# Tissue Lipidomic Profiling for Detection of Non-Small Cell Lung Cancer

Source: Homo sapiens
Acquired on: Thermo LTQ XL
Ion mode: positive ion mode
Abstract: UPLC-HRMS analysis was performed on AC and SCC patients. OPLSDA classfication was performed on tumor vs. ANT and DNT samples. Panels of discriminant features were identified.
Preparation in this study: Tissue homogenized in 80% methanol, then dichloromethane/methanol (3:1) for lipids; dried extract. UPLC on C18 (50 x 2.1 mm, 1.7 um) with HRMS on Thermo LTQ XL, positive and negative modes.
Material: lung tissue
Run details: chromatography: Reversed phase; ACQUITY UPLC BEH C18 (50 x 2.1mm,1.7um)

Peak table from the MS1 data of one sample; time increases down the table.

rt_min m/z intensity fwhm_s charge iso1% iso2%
3.79 638.418 1.1e6 12 - - -
3.79 516.272 1.1e6 24 - - -
3.79 818.545 1.0e6 7 - - -
3.79 744.516 8.5e5 44 - - -
3.81 449.341 1.4e6 10 1 42 -
3.81 598.504 1.4e6 12 1 58 -
3.81 820.513 1.0e6 16 - - -
3.81 760.486 8.7e5 6 - - -
3.83 673.500 1.8e6 26 1 58 -
3.83 498.488 1.3e6 14 - - -
3.83 733.518 1.0e6 36 - - -
3.85 727.552 1.4e6 20 - - -
3.85 226.180 8.3e5 90 - - -
3.87 653.440 7.0e6 10 1 48 13
3.87 711.494 3.3e6 11 1 46 -
3.87 869.609 1.3e6 70 - - -
3.87 645.468 1.1e6 14 - - -
3.87 766.574 7.0e5 22 - - -
3.89 340.393 2.5e6 21 1 27 -
3.89 848.577 2.4e6 32 1 58 -
3.89 311.258 2.1e6 25 1 19 -
3.89 867.593 1.3e6 82 - - -
3.89 701.549 8.3e5 57 - - -
3.89 888.630 8.1e5 38 - - -
3.89 860.561 8.1e5 9 - - -
3.89 675.422 7.2e5 5 - - -
3.89 856.509 7.0e5 6 - - -
3.89 747.509 6.9e5 7 - - -
3.89 710.572 6.9e5 10 - - -
3.91 795.516 6.3e6 16 - - -
3.91 448.390 2.0e6 7 - - -
3.91 724.528 1.8e6 50 - - -
3.91 495.440 1.0e6 12 - - -
3.91 699.539 1.0e6 51 - - -
3.91 564.499 9.0e5 10 - - -
3.91 690.530 9.0e5 18 - - -
3.91 649.502 8.0e5 17 - - -
3.91 817.496 7.8e5 14 - - -
3.94 666.529 6.5e6 20 1 43 -
3.94 631.491 2.2e6 32 1 42 -
3.94 502.410 1.2e6 10 - - -
3.94 613.481 1.0e6 26 - - -
3.94 720.519 8.8e5 11 - - -
3.98 661.527 4.0e6 12 1 41 16
3.98 708.538 3.3e6 13 1 48 -
3.98 886.555 1.7e6 17 1 74 -
3.98 655.490 1.2e6 13 - - -
3.98 745.499 1.2e6 23 - - -
3.98 746.505 9.9e5 32 - - -
3.98 807.534 7.5e5 64 - - -
3.98 601.559 7.2e5 9 - - -
4.01 752.522 4.3e6 31 1 41 -
4.01 788.507 2.8e6 13 1 63 -
4.01 691.511 2.5e6 13 1 44 -
4.01 713.495 2.1e6 13 - - -
4.01 615.498 1.8e6 20 1 49 -
4.01 762.529 1.4e6 18 1 56 -
4.01 693.547 1.4e6 31 - - -
4.01 697.500 8.2e5 32 - - -
4.01 490.425 6.8e5 7 - - -
4.03 489.405 5.1e6 8 1 30 -
4.03 778.590 4.0e6 33 1 48 22
4.03 777.507 2.7e6 18 - - -
4.03 451.378 1.4e6 9 - - -
4.03 664.490 1.4e6 14 - - -
4.03 449.483 8.9e5 12 - - -
4.03 476.409 8.1e5 7 - - -
4.03 359.258 7.9e5 14 - - -
4.05 453.335 3.7e6 10 1 39 -
4.05 614.501 2.3e6 14 - - -
4.05 445.367 2.0e6 20 1 32 -
4.05 760.545 1.6e6 78 - - -
4.05 793.499 1.6e6 18 1 69 -
4.05 370.404 1.2e6 21 - - -
4.05 700.550 1.1e6 13 - - -
4.05 763.600 1.0e6 43 - - -
4.05 130.159 9.1e5 59 - - -
4.05 842.646 8.9e5 6 - - -
4.05 200.164 7.0e5 165 - - -
4.07 383.330 5.1e6 25 1 27 -
4.07 870.620 2.5e6 42 1 39 -
4.07 407.367 1.0e6 13 - - -
4.07 698.475 8.8e5 14 - - -
4.07 770.569 7.5e5 37 - - -
4.09 828.550 3.6e6 10 1 53 -
4.09 634.480 2.9e6 14 1 48 -
4.09 854.553 1.3e6 20 1 70 -
4.09 764.559 9.8e5 12 - - -
4.11 924.559 2.8e6 10 1 53 -
4.11 647.503 2.4e6 13 - - -
4.11 762.594 1.5e6 29 - - -
4.11 832.605 1.2e6 14 - - -
4.11 731.738 1.1e6 6 - - -
4.11 710.511 1.0e6 18 - - -
4.11 907.531 9.9e5 10 1 45 -
4.11 703.707 8.4e5 12 - - -
4.11 147.117 7.0e5 14 - - -
4.13 500.446 3.4e6 12 1 41 -
4.13 640.514 2.7e6 33 1 54 22
4.13 687.543 2.6e6 18 1 47 -
